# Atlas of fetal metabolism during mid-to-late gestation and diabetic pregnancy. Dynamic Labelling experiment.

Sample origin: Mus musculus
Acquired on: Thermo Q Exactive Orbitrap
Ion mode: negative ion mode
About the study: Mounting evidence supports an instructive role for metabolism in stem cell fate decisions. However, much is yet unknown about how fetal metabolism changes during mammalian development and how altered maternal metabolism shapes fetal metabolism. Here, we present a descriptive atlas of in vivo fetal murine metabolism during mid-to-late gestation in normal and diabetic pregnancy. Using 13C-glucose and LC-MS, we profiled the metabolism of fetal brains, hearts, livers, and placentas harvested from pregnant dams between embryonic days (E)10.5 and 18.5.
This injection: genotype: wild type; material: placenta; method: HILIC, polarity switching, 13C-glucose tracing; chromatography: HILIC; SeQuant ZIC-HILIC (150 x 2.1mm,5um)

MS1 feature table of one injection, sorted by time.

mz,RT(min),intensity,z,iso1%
197.9569,6.59,5.5e4,-,-
372.9697,6.59,5.1e4,-,-
190.0709,6.59,4.9e4,-,-
232.0931,6.59,4.1e4,-,-
281.1499,6.59,2.3e4,-,-
310.9015,6.59,2.3e4,-,-
275.0532,6.64,1.7e5,-,-
214.9944,6.64,1.4e5,-,-
224.0120,6.64,1.2e5,-,-
277.0502,6.64,6.4e4,-,-
316.8788,6.64,5.3e4,-,-
250.9467,6.64,2.1e4,-,-
206.0458,6.70,8.8e4,-,-
215.0461,6.70,7.9e4,-,-
141.9790,6.70,6.6e4,-,-
173.9562,6.70,4.6e4,-,-
328.9242,6.70,3.7e4,-,-
166.0605,6.70,3.3e4,-,-
201.0758,6.76,2.6e5,-,-
203.0915,6.76,1.2e5,-,-
260.1134,6.76,1.0e5,-,-
256.1127,6.81,2.5e5,-,-
239.0764,6.81,2.3e5,-,-
199.0001,6.81,1.7e5,-,-
132.0562,6.81,1.6e5,-,-
206.1024,6.81,1.6e5,-,-
185.0114,6.81,1.0e5,-,-
292.0156,6.81,9.7e4,-,-
320.0912,6.81,8.8e4,-,-
302.0850,6.81,8.6e4,-,-
421.0275,6.81,7.6e4,-,-
161.0078,6.81,5.7e4,-,-
343.0500,6.81,4.6e4,-,-
229.0708,6.81,3.8e4,-,-
236.0767,6.87,3.0e5,-,-
304.1338,6.87,3.0e5,-,-
427.1250,6.87,2.4e5,-,-
72.0078,6.87,2.2e5,-,-
140.0703,6.87,2.1e5,-,-
236.1131,6.87,1.8e5,-,-
189.0870,6.87,1.7e5,-,-
329.1378,6.87,1.6e5,-,-
256.0489,6.87,1.5e5,-,-
307.0939,6.87,1.4e5,-,-
191.0662,6.87,1.3e5,-,-
572.0783,6.87,1.3e5,-,-
310.0774,6.87,1.3e5,-,-
281.0725,6.87,1.2e5,-,-
274.1766,6.87,1.2e5,-,-
212.0529,6.87,1.0e5,-,-
189.0030,6.87,1.0e5,-,-
403.5543,6.87,9.9e4,-,-
116.0340,6.87,9.8e4,-,-
158.0420,6.87,9.5e4,-,-
215.0550,6.87,7.5e4,-,-
808.1172,6.87,7.2e4,-,-
100.0387,6.87,7.0e4,-,-
433.1450,6.87,6.2e4,-,-
426.1289,6.87,6.0e4,-,-
366.1203,6.87,5.8e4,-,-
277.1834,6.87,5.1e4,-,-
136.9900,6.87,4.9e4,-,-
176.0084,6.87,4.1e4,-,-
258.0984,6.87,3.8e4,-,-
126.0546,6.87,3.6e4,-,-
148.0319,6.87,3.5e4,-,-
442.1214,6.87,3.5e4,-,-
261.0671,6.87,3.5e4,-,-
172.9914,6.87,2.8e4,-,-
227.1027,6.87,2.5e4,-,-
330.0798,6.92,3.2e5,-,-
322.0942,6.92,2.4e5,-,-
519.1849,6.92,2.2e5,1,30
220.0817,6.92,2.1e5,-,-
192.0503,6.92,2.0e5,-,-
210.0374,6.92,1.9e5,-,-
490.0483,6.92,1.8e5,-,-
412.0711,6.92,1.8e5,-,-
209.0292,6.92,1.6e5,-,-
443.1205,6.92,1.5e5,-,-
200.0529,6.92,1.3e5,-,-
245.1135,6.92,1.3e5,-,-
265.1473,6.92,1.1e5,-,-
157.0492,6.92,8.9e4,-,-
211.0826,6.92,8.6e4,-,-
98.0598,6.92,8.3e4,-,-
132.0289,6.92,8.0e4,-,-
397.0780,6.92,7.4e4,-,-
216.0504,6.92,6.6e4,-,-
366.0563,6.92,5.2e4,-,-
118.0543,6.92,5.1e4,-,-
202.0712,6.92,4.4e4,-,-
188.0553,6.92,3.2e4,-,-
291.1992,6.92,3.1e4,-,-
311.1681,6.92,2.7e4,-,-
211.0004,6.97,2.4e5,-,-
228.0633,6.97,2.1e5,-,-
388.1242,6.97,1.2e5,-,-
146.0445,6.97,1.1e5,-,-
123.9007,6.97,7.5e4,-,-
526.1061,6.97,7.4e4,-,-
357.1406,6.97,4.0e4,-,-
141.0155,6.97,3.5e4,-,-
152.0340,6.97,3.2e4,-,-
140.9850,6.97,2.7e4,-,-
221.0519,7.02,3.1e5,-,-
110.0710,7.02,2.3e5,-,-
155.0580,7.02,1.7e5,-,-
136.0503,7.02,1.5e5,-,-
223.0490,7.02,1.1e5,-,-
292.1031,7.02,1.1e5,-,-
282.0331,7.02,1.0e5,-,-
360.0099,7.02,1.0e5,-,-
289.0493,7.02,8.8e4,-,-
367.0263,7.02,7.4e4,-,-
182.0212,7.02,6.1e4,-,-
172.0604,7.02,5.4e4,-,-
205.0512,7.02,5.2e4,-,-
347.0744,7.02,5.1e4,-,-
125.0229,7.02,4.7e4,-,-
438.9832,7.02,4.3e4,-,-
72.9917,7.02,3.8e4,-,-
167.0644,7.02,3.8e4,-,-
205.0705,7.02,3.5e4,-,-
168.0571,7.02,2.0e4,-,-
137.0342,7.08,3.0e5,-,-
85.0281,7.08,2.8e5,-,-
194.9048,7.08,2.7e5,-,-
547.1672,7.08,2.5e5,-,-
278.9807,7.08,2.5e5,-,-
71.0125,7.08,2.4e5,-,-
161.0442,7.08,2.3e5,-,-
79.9555,7.08,2.2e5,-,-
316.1145,7.08,1.9e5,-,-
143.0337,7.08,1.7e5,-,-
192.9873,7.08,1.7e5,-,-
185.0751,7.08,1.6e5,-,-
260.0703,7.08,1.6e5,-,-
433.1121,7.08,1.5e5,-,-
553.1872,7.08,1.5e5,-,-
118.0398,7.08,1.4e5,-,-
341.1489,7.08,1.3e5,-,-
353.0876,7.08,1.2e5,-,-
267.0716,7.08,9.7e4,-,-
179.9959,7.08,9.1e4,-,-
463.0920,7.08,8.9e4,-,-
198.0066,7.08,6.8e4,-,-
445.0812,7.08,6.7e4,-,-
93.0444,7.08,5.4e4,-,-
349.1606,7.08,4.9e4,-,-
117.9274,7.08,4.7e4,-,-
417.1868,7.08,4.3e4,-,-
105.0365,7.08,4.0e4,-,-
206.0093,7.08,4.0e4,-,-
254.0145,7.08,3.4e4,-,-
269.1025,7.08,3.1e4,-,-
327.0859,7.13,3.0e5,-,-
328.1158,7.13,2.0e5,-,-
379.1447,7.13,1.8e5,-,-
222.0609,7.13,1.8e5,-,-
200.9964,7.13,1.7e5,-,-
436.1116,7.13,1.5e5,-,-
283.1128,7.13,1.5e5,-,-
92.0331,7.13,1.4e5,-,-
310.1247,7.13,1.4e5,-,-
323.0782,7.13,1.1e5,-,-
189.0756,7.13,9.8e4,-,-
152.0426,7.13,7.9e4,-,-
413.1337,7.13,7.1e4,-,-
95.0125,7.13,5.4e4,-,-
382.0474,7.13,5.4e4,-,-
507.1483,7.13,5.0e4,-,-
436.1581,7.13,4.6e4,-,-
631.1387,7.17,3.1e5,-,-
78.9575,7.17,2.2e5,-,-
294.0281,7.17,2.0e5,-,-
370.1138,7.17,1.8e5,-,-
299.1006,7.17,1.6e5,-,-
302.1002,7.17,1.4e5,-,-
159.0649,7.17,1.0e5,-,-
310.0901,7.17,1.0e5,-,-
131.0335,7.17,8.6e4,-,-
167.0101,7.17,8.0e4,-,-
187.0601,7.17,7.8e4,-,-
124.0193,7.17,7.7e4,-,-
213.0159,7.17,7.3e4,-,-
300.0845,7.17,5.8e4,-,-
435.1718,7.17,5.8e4,-,-
103.9975,7.17,4.3e4,-,-
492.1186,7.17,4.2e4,-,-
111.0439,7.17,3.2e4,-,-
97.0281,7.17,2.3e4,-,-
98.0056,7.22,2.9e5,-,-
630.1189,7.22,2.2e5,-,-
756.1532,7.22,1.8e5,-,-
505.1048,7.22,1.8e5,-,-
364.0905,7.22,1.3e5,-,-
228.0801,7.22,1.2e5,-,-
343.0808,7.22,1.1e5,-,-
219.0864,7.22,6.6e4,-,-
